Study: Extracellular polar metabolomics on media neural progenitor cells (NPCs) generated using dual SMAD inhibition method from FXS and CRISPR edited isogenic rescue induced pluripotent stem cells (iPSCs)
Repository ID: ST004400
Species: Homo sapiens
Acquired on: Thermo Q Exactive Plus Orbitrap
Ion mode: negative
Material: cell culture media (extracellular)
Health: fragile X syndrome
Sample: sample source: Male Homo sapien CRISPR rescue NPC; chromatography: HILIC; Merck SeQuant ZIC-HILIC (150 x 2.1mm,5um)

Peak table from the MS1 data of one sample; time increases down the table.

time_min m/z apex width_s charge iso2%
0.18 197.093 6.2e4 7 - -
0.18 94.040 5.5e4 6 - -
0.20 179.034 5.9e4 13 - -
0.20 167.045 5.8e4 13 - -
0.20 158.054 5.5e4 9 - -
0.28 133.051 5.9e5 12 - -
0.28 125.071 5.7e4 7 - -
0.28 189.041 5.6e4 9 - -
0.30 146.046 5.9e4 12 - -
0.37 220.084 6.7e4 7 - -
0.40 147.030 1.6e5 6 - -
0.40 201.089 9.4e4 19 - -
0.40 182.046 9.0e4 6 - -
0.40 137.046 8.6e4 6 - -
0.40 121.059 8.2e4 9 - -
0.40 218.104 7.7e4 17 - -
0.40 123.030 7.3e4 16 - -
0.40 106.044 6.7e4 6 - -
0.40 174.041 6.3e4 7 - -
0.40 146.046 6.0e4 9 - -
0.40 187.098 6.0e4 19 - -
0.40 216.052 5.8e4 12 - -
0.42 76.003 3.0e5 7 - -
0.42 79.029 1.1e5 7 - -
0.42 94.040 9.3e4 7 - -
0.42 172.051 8.8e4 6 - -
0.42 112.003 7.7e4 13 - -
0.42 164.034 6.9e4 51 - -
0.42 149.082 6.8e4 7 - -
0.42 122.054 6.3e4 17 - -
0.42 92.974 6.2e4 17 - -
0.42 117.055 5.8e4 10 - -
0.42 181.061 5.5e4 12 - -
0.52 168.049 6.7e4 51 - -
0.54 174.961 6.0e4 14 - -
0.54 145.061 5.7e4 10 - -
0.57 109.003 6.0e5 32 - -
0.57 94.003 2.4e5 9 - -
0.57 100.998 1.4e5 9 - -
0.57 104.024 1.3e5 17 - -
0.57 97.003 1.2e5 10 - -
0.57 117.045 1.0e5 9 - -
0.57 115.014 9.7e4 12 - -
0.57 94.040 9.6e4 10 - -
0.57 201.089 8.9e4 9 - -
0.57 137.046 8.7e4 16 - -
0.57 149.054 8.6e4 9 - -
0.57 92.032 8.4e4 10 - -
0.57 84.019 7.9e4 27 - -
0.57 115.029 7.6e4 10 - -
0.57 158.054 7.6e4 16 - -
0.57 235.953 7.4e4 12 - -
0.57 154.061 7.4e4 6 - -
0.57 189.041 7.2e4 7 - -
0.57 121.059 7.2e4 7 - -
0.57 123.066 7.2e4 9 - -
0.57 123.030 7.1e4 9 - -
0.57 178.072 6.7e4 17 - -
0.57 218.104 6.6e4 16 - -
0.57 119.043 6.6e4 13 - -
0.57 215.093 6.5e4 12 - -
0.57 126.030 5.8e4 9 - -
0.57 192.077 5.7e4 7 - -
0.57 144.019 5.5e4 7 - -
0.59 172.051 9.2e4 9 - -
0.59 217.073 7.7e4 7 - -
0.59 187.073 7.5e4 10 - -
0.59 165.041 7.4e4 26 - -
0.59 190.062 7.2e4 9 - -
0.59 137.071 7.2e4 19 - -
0.59 94.976 7.1e4 9 - -
0.59 93.044 6.5e4 9 - -
0.59 150.055 6.0e4 23 - -
0.59 146.046 5.8e4 7 - -
0.61 157.086 6.8e4 13 - -
0.64 148.039 8.6e4 26 - -
0.64 90.970 5.8e4 26 - -
0.64 116.958 5.8e4 13 - -
0.64 140.071 5.6e4 23 - -
0.66 155.045 6.2e4 19 - -
0.66 156.066 5.5e4 29 - -
0.76 99.925 8.0e4 46 - -
0.76 144.019 6.8e4 13 - -
0.76 111.044 5.7e4 14 - -
0.78 123.901 7.8e4 23 - -
0.78 179.034 6.4e4 36 - -
0.83 139.014 6.8e4 25 - -
0.83 149.054 6.8e4 12 - -
0.83 103.998 6.0e4 22 - -
0.83 187.098 6.0e4 10 - -
0.85 100.998 1.2e5 29 - -
0.85 154.050 5.7e4 13 - -
0.85 164.057 5.7e4 7 - -
0.88 154.061 7.6e4 38 - -
0.88 215.093 7.2e4 12 - -
0.88 114.935 7.0e4 46 - -
0.88 218.104 6.9e4 16 - -
0.93 134.972 7.3e4 43 - -
0.95 153.066 6.7e4 22 - -
0.95 164.065 6.3e4 20 - -
0.97 141.029 6.7e4 13 - -
1.00 133.991 7.4e4 43 - -
1.00 92.974 5.6e4 9 - -
1.00 174.961 5.5e4 10 - -
1.02 189.041 1.1e5 30 - -
1.02 106.036 8.7e4 6 - -
1.02 132.039 7.5e4 12 - -
1.02 187.098 6.9e4 12 - -
1.02 126.027 6.5e4 23 - -
1.02 131.043 6.4e4 14 - -
1.02 207.088 5.9e4 7 - -
1.02 138.055 5.7e4 32 - -
1.02 168.040 5.6e4 6 - -
1.07 187.073 8.1e4 22 - -
1.07 123.901 6.8e4 7 - -
1.07 73.016 6.6e4 6 - -
1.07 127.003 5.8e4 23 - -
1.07 112.003 5.4e4 9 - -
1.09 76.003 2.7e5 29 - -
1.09 155.045 7.1e4 30 - -
1.09 157.013 5.9e4 14 - -
1.12 109.003 5.9e5 286 - -
1.12 79.029 9.0e4 29 - -
1.12 123.066 7.3e4 14 - -
1.12 126.030 6.5e4 14 - -
1.12 148.039 6.0e4 7 - -
1.12 164.071 5.6e4 12 - -
1.14 188.093 1.3e5 32 - -
1.14 192.077 5.5e4 7 - -
1.17 168.049 6.9e4 14 - -
1.17 103.998 5.7e4 23 - -
1.19 157.086 7.1e4 68 - -
1.19 216.052 5.7e4 10 - -
1.19 160.070 5.7e4 30 - -
1.21 115.029 8.7e4 32 - -
1.21 197.082 8.4e4 29 - -
1.21 135.038 7.6e4 7 - -
1.21 152.038 7.3e4 30 - -
1.21 119.043 7.0e4 30 - -
1.21 149.994 6.6e4 26 - -
1.24 155.035 1.4e5 46 - -
1.24 178.073 1.2e5 30 - -
1.24 172.051 1.1e5 32 - -
1.24 172.070 1.1e5 32 - -
1.24 137.046 1.1e5 17 - -
1.24 144.019 1.0e5 6 - -
1.24 215.093 9.9e4 16 - -
1.24 158.054 9.1e4 30 - -
1.24 190.061 8.8e4 30 - -
1.24 218.104 8.5e4 12 - -
1.24 121.059 8.5e4 23 - -
1.24 165.041 8.4e4 22 - -
1.24 125.071 8.0e4 7 - -
1.24 220.084 7.2e4 10 - -
1.24 201.089 6.9e4 9 - -
1.24 139.039 6.8e4 19 - -
1.24 139.014 6.8e4 6 - -
1.24 186.041 6.2e4 6 - -
1.24 175.025 5.9e4 20 - -
1.24 151.014 5.7e4 16 - -
1.24 112.003 5.6e4 6 - -
1.24 176.093 5.5e4 6 - -
1.24 181.051 5.4e4 9 - -
1.29 174.961 6.8e4 13 - -
1.31 131.034 5.7e5 9 - -
1.31 164.034 6.5e4 27 - -
1.31 182.963 5.7e4 25 - -
1.34 118.926 6.4e4 16 - -
1.36 103.002 8.8e4 30 - -
1.36 206.046 7.0e4 20 - -
1.36 185.154 5.8e4 14 - -
1.36 207.012 5.6e4 6 - -
1.36 114.935 5.6e4 6 - -
1.38 170.081 6.8e4 42 - -
1.41 84.044 6.9e4 30 - -
1.41 143.070 6.2e4 52 - -
1.43 127.039 7.0e4 77 - -
1.43 155.045 6.0e4 6 - -
1.43 138.055 5.9e4 19 - -
1.46 111.044 6.3e4 20 - -
1.48 216.052 7.4e4 32 - -
1.48 168.049 7.1e4 46 - -
1.48 187.073 6.4e4 10 - -
1.50 76.003 2.5e5 6 - -
1.50 125.071 5.6e4 14 - -
1.53 162.078 2.1e5 32 - -
1.53 154.061 8.0e4 36 - -
1.53 174.041 7.3e4 9 - -
1.53 149.082 6.4e4 7 - -
1.53 206.068 6.0e4 10 - -
1.53 73.016 5.8e4 7 - -
1.53 164.071 5.5e4 23 - -
1.55 93.033 6.6e5 88 1 -
1.58 172.051 7.6e4 10 - -
1.58 148.039 6.8e4 14 - -
1.58 175.025 6.0e4 7 - -
1.60 154.983 8.7e4 36 - -
1.62 164.057 7.1e4 17 - -
1.65 96.055 2.9e5 55 - -
1.65 76.003 2.7e5 10 - -
